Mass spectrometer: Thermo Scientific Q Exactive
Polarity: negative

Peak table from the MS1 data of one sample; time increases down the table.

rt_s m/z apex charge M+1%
427 243.062 1.2e6 - -
427 294.032 9.3e5 1 11
427 224.068 8.1e5 - -
427 98.025 5.3e5 - -
427 155.911 4.5e5 - -
427 322.077 4.1e5 - -
427 227.087 3.1e5 - -
427 293.014 2.3e5 - -
427 223.025 2.2e5 - -
427 258.055 1.4e6 - -
427 261.055 8.4e5 - -
427 309.043 8.2e5 1 12
427 257.103 3.1e5 - -
427 268.997 2.5e5 - -
427 182.930 7.0e5 1 13
427 217.072 3.5e5 - -
427 245.067 2.1e5 - -
428 118.969 7.1e5 - -
428 106.041 5.2e5 - -
428 194.046 4.4e5 - -
428 233.017 3.3e5 - -
428 102.018 2.3e5 - -
428 221.034 9.9e5 - -
428 97.029 9.7e5 - -
428 99.009 8.3e5 - -
428 273.067 7.7e5 1 10
428 85.029 7.4e5 - -
428 187.061 6.8e5 - -
428 214.072 6.6e5 - -
428 173.009 6.4e5 - -
428 171.103 4.2e5 - -
428 195.007 3.6e5 - -
428 234.048 3.5e5 - -
428 192.030 3.4e5 - -
428 311.040 3.2e5 - -
428 148.040 2.9e5 - -
428 299.187 2.4e5 - -
428 175.061 2.3e5 - -
428 250.049 2.2e5 - -
428 237.041 2.2e5 - -
428 134.047 1.3e6 - -
428 257.176 1.0e6 - -
428 215.056 7.1e5 - -
428 228.009 4.6e5 - -
428 184.927 3.0e5 - -
428 112.988 2.8e5 - -
428 287.187 2.6e5 - -
428 121.944 2.6e5 - -
428 218.034 2.3e5 - -
429 98.967 1.6e6 - -
429 173.004 4.0e5 - -
429 225.017 2.8e5 - -
429 121.031 5.1e5 - -
429 209.989 2.4e5 - -
429 226.012 1.4e6 - -
429 210.983 9.6e5 - -
429 157.087 4.1e5 - -
429 229.072 3.6e5 - -
430 146.008 2.3e5 - -
430 253.032 3.6e5 - -
430 141.070 2.9e5 - -
430 189.123 2.2e5 - -
431 111.020 5.7e5 - -
431 135.895 3.0e5 - -
431 113.024 2.3e5 - -
431 136.892 7.9e5 - -
431 284.268 7.6e5 - -
431 279.233 5.2e5 - -
431 122.033 3.6e5 - -
432 273.171 6.8e5 1 17
432 303.233 4.7e5 - -
432 263.097 3.3e5 - -
432 209.949 8.9e5 - -
432 389.291 8.7e5 - -
432 155.010 4.8e5 - -
432 366.142 3.1e5 - -
432 136.052 2.7e5 - -
432 106.041 3.9e5 - -
432 246.056 3.8e5 - -
432 151.040 3.0e5 - -
433 195.030 1.5e6 - -
433 118.041 3.1e5 - -
434 91.031 5.1e5 - -
435 243.082 2.6e5 - -
435 183.061 3.7e5 - -
435 632.301 2.7e5 - -
436 236.005 4.6e5 - -
436 106.041 3.9e5 - -
436 281.249 5.1e5 - -
436 243.160 1.6e6 1 15
436 139.985 2.1e5 - -
437 259.155 3.8e5 - -
437 329.085 1.2e6 - -
438 188.959 2.2e5 - -
439 127.001 4.6e5 - -
440 174.017 2.6e5 - -
440 74.025 3.1e5 - -
441 140.965 3.5e5 - -
441 141.071 3.8e5 - -
442 179.038 6.4e5 - -
445 140.963 4.0e5 - -
446 179.038 7.0e5 - -
448 141.069 3.9e5 - -
448 229.144 2.9e5 - -
449 179.038 6.4e5 - -
449 140.964 4.0e5 - -
449 141.071 3.9e5 - -
451 417.322 3.7e5 - -
451 171.139 3.0e5 - -
451 157.037 1.4e6 - -
452 140.963 3.7e5 - -
452 218.000 2.3e5 - -
453 255.083 4.0e5 - -
454 256.077 1.4e6 1 10
454 146.082 3.5e5 - -
454 437.214 5.3e5 1 20
454 223.020 5.3e5 1 8
454 106.041 2.7e5 - -
455 201.026 1.0e6 1 13
455 322.077 2.8e5 - -
455 220.107 2.6e5 - -
455 300.107 2.6e5 - -
456 218.001 2.7e5 - -
456 140.964 4.0e5 - -
457 106.041 4.4e5 - -
457 234.976 2.4e5 - -
458 181.014 2.7e5 - -
458 199.038 2.3e5 - -
459 151.026 9.4e5 1 6
460 106.041 4.3e5 - -
460 141.070 4.1e5 - -
462 152.996 2.6e5 - -
462 160.061 1.0e6 1 8
463 140.965 3.6e5 - -
463 215.129 6.6e5 - -
463 141.071 3.7e5 - -
464 137.036 2.4e5 - -
464 140.963 3.7e5 - -
465 130.051 5.7e5 - -
465 349.081 4.8e5 1 15
466 116.035 8.4e5 1 6
466 92.975 2.2e5 - -
467 175.061 3.0e5 - -
467 162.042 2.7e5 - -
468 141.069 2.3e5 - -
469 140.963 3.2e5 - -
471 74.024 2.4e5 - -
472 201.113 1.3e6 - -
472 231.124 5.2e5 - -
472 243.124 2.9e5 - -
473 173.082 8.4e5 - -
473 231.087 7.1e5 - -
473 146.046 6.1e5 - -
473 189.040 4.2e5 - -
473 221.046 3.3e5 - -
473 199.098 2.9e5 - -
473 197.082 2.6e5 - -
473 287.114 2.2e5 - -
473 203.056 1.2e6 1 10
473 217.108 9.6e5 1 13
473 229.072 5.8e5 - -
473 215.056 5.6e5 1 11
473 215.093 5.3e5 - -
473 213.041 4.8e5 - -
473 257.067 4.5e5 1 14
473 155.035 3.9e5 - -
473 171.066 3.8e5 - -
473 227.056 3.8e5 - -
473 157.014 3.7e5 - -
473 259.119 3.4e5 - -
473 305.045 3.2e5 - -
473 153.019 3.0e5 - -
473 197.009 2.6e5 - -
473 199.061 2.5e5 - -
473 201.041 1.2e6 - -
473 127.076 5.9e5 - -
473 187.025 5.8e5 1 9
473 101.061 5.2e5 - -
473 243.087 3.2e5 - -
473 241.072 2.5e5 - -
473 143.035 2.3e5 - -
473 257.103 2.2e5 - -
474 99.045 7.3e5 - -
474 115.076 7.3e5 - -
474 259.082 4.3e5 1 13
474 157.051 3.8e5 - -
474 187.072 3.3e5 - -
474 273.098 3.3e5 - -
474 245.067 2.4e5 - -
474 135.030 2.4e5 - -
474 231.099 2.3e5 - -
474 187.098 1.2e6 1 10
474 360.072 1.1e6 1 13
474 73.029 1.1e6 - -
474 201.077 5.2e5 - -
474 217.072 5.2e5 - -
474 199.969 5.2e5 - -
474 229.108 3.7e5 - -
474 111.009 3.7e5 - -
474 187.061 3.6e5 - -
474 259.073 3.4e5 - -
474 322.069 3.3e5 - -
474 245.103 3.2e5 1 15
474 217.035 2.5e5 - -
474 295.050 2.4e5 - -
474 216.099 8.3e5 1 9
474 131.035 5.8e5 - -
474 106.041 4.7e5 - -
474 213.077 3.5e5 - -
474 175.025 3.0e5 - -
475 221.067 3.7e5 - -
476 135.895 6.3e5 1 8
476 116.929 6.0e5 - -
477 138.020 1.3e6 - -
477 94.030 1.0e6 - -
477 132.900 2.8e5 - -
477 136.892 1.6e6 - -
477 194.906 2.2e5 - -
481 172.958 2.9e5 - -
482 176.984 2.4e5 - -
483 76.970 2.4e5 - -
485 92.928 5.3e5 - -
485 95.980 2.4e5 - -
486 164.007 3.2e5 - -
488 144.103 4.0e5 - -
488 86.000 1.0e6 - -
489 164.140 7.0e5 - -
492 112.986 9.6e5 - -
493 163.991 2.7e5 - -
493 164.007 3.9e5 - -
493 141.070 2.6e5 - -
494 164.138 9.5e5 1 10
494 164.153 2.6e5 - -
494 582.200 1.7e6 1 36
494 163.992 3.2e5 - -
495 164.151 3.2e5 1 12
495 588.220 1.1e6 1 29
495 585.210 3.4e5 - -
496 74.025 2.4e5 - -
497 164.004 1.1e6 - -
497 140.963 2.6e5 - -
497 235.954 2.5e5 - -
497 208.935 2.3e5 - -
498 129.092 3.3e5 - -
498 219.175 2.4e5 1 15
499 140.964 2.8e5 - -
500 164.151 4.9e5 - -
501 119.017 1.1e6 - -
502 164.003 1.2e6 - -
502 163.992 4.6e5 - -
502 202.988 2.7e5 - -
502 227.202 2.7e5 - -
502 261.041 3.9e5 - -
502 164.139 1.6e6 - -
502 131.091 4.6e5 - -
503 203.175 3.2e5 1 13
503 239.059 2.4e5 - -
504 285.086 7.0e5 - -
504 116.051 6.6e5 - -
504 157.123 6.3e5 - -
504 98.967 5.2e5 - -
504 329.151 3.0e5 - -
505 179.038 1.0e6 - -
505 123.902 5.5e5 - -
505 225.065 3.1e5 - -
505 537.665 4.0e5 - -
505 129.056 7.0e5 1 15
505 158.061 3.3e5 - -
506 248.054 3.1e5 - -
506 299.071 3.0e5 - -
506 204.064 6.0e5 - -
507 368.162 4.1e5 - -
507 351.133 2.8e5 - -
507 260.060 7.1e5 - -
507 121.031 5.9e5 - -
507 222.030 4.7e5 - -
507 200.048 3.9e5 1 15
507 98.967 5.4e5 - -
507 165.069 5.2e5 1 11
508 87.009 6.2e5 - -
508 166.076 4.6e5 - -
508 87.045 7.4e5 - -
508 74.024 2.3e5 - -
509 128.035 5.0e5 - -
510 164.139 1.5e6 1 10
510 130.135 9.1e5 - -
510 73.029 6.9e5 - -
510 125.900 2.3e5 - -
510 130.039 1.1e6 - -
510 106.041 3.0e5 - -
511 119.017 1.1e6 - -
511 143.108 5.1e5 - -
512 126.905 7.0e5 - -
512 130.039 9.1e5 - -
513 125.900 2.3e5 - -
514 130.134 1.6e6 - -
514 73.029 6.4e5 - -
514 525.665 5.5e5 2 59
514 265.075 3.2e5 - -
514 119.017 1.1e6 - -
514 164.003 1.0e6 - -
514 86.000 8.3e5 - -
514 199.170 2.9e5 - -
514 317.148 2.4e5 - -
515 164.137 8.0e5 - -
516 126.905 6.5e5 - -
517 86.000 7.6e5 - -
517 164.140 6.4e5 - -
518 130.132 4.1e5 - -
518 87.009 6.5e5 - -
519 130.143 6.2e5 - -
519 106.041 5.7e5 - -
519 501.665 2.4e5 - -
520 86.000 8.2e5 - -
521 87.009 5.8e5 - -
521 141.070 3.1e5 - -
523 119.017 1.2e6 - -
523 126.905 7.6e5 - -
524 524.657 2.9e5 - -
524 87.009 5.9e5 - -
525 87.045 4.9e5 - -
525 115.076 5.8e5 - -
526 86.000 7.4e5 - -
526 141.071 3.3e5 - -
527 87.009 6.2e5 - -
527 141.071 2.8e5 - -
528 103.040 3.3e5 - -
528 130.143 1.1e6 - -
528 86.000 7.0e5 - -
528 87.009 6.4e5 - -
529 130.029 7.6e5 - -
529 115.076 7.0e5 - -
529 126.905 6.7e5 - -
529 123.048 2.9e5 - -
530 86.000 7.5e5 - -
531 130.031 1.2e6 - -
531 101.061 4.3e5 - -
531 125.900 2.2e5 - -
531 87.009 6.3e5 - -
531 214.070 3.5e5 - -
531 293.176 2.5e5 - -
531 125.900 2.2e5 - -
532 130.144 1.1e6 - -
532 242.078 4.0e5 - -
533 130.145 1.0e6 - -
533 73.029 5.2e5 - -
534 87.009 6.6e5 - -
534 261.182 5.9e5 1 16
534 252.083 2.3e5 - -
534 283.164 9.5e5 - -
534 170.080 7.7e5 1 7
534 215.129 6.9e5 1 17
534 228.064 2.6e5 - -
535 119.017 1.3e6 - -
535 131.035 1.1e6 - -
535 190.108 3.3e5 - -
535 166.064 2.4e5 - -
535 115.040 7.9e5 - -
536 119.017 1.3e6 - -
536 106.041 5.4e5 - -
536 130.031 1.4e6 - -
536 226.075 1.2e6 - -
536 87.009 6.0e5 - -
536 140.963 3.0e5 - -
537 132.091 1.3e6 - -
537 188.046 5.2e5 - -
537 123.048 2.9e5 - -
537 131.035 8.8e5 - -
537 115.076 5.9e5 - -
537 294.094 2.2e5 - -
538 112.986 4.5e5 - -
538 130.144 1.4e6 1 7
538 92.035 3.7e5 - -
538 131.044 2.3e5 - -
539 131.084 1.2e6 1 10
539 96.970 1.1e6 - -
539 306.050 3.7e5 - -
539 215.065 2.4e5 - -
539 101.024 4.7e5 - -
539 101.061 4.2e5 - -
539 106.041 3.8e5 - -
539 140.963 3.2e5 - -
540 130.031 1.3e6 - -
540 128.036 7.8e5 - -
540 86.000 7.1e5 - -
541 141.070 3.4e5 - -
541 130.144 1.2e6 - -
541 131.044 2.4e5 - -
541 125.900 2.4e5 - -
542 86.000 7.3e5 - -
543 129.056 7.1e5 - -
543 131.035 6.8e5 - -
543 126.905 6.2e5 - -
543 87.009 6.0e5 - -
543 130.031 1.2e6 - -
544 106.041 2.4e5 - -
544 201.113 7.4e5 - -
544 87.009 6.0e5 - -
544 101.061 3.6e5 - -
545 126.905 6.0e5 - -
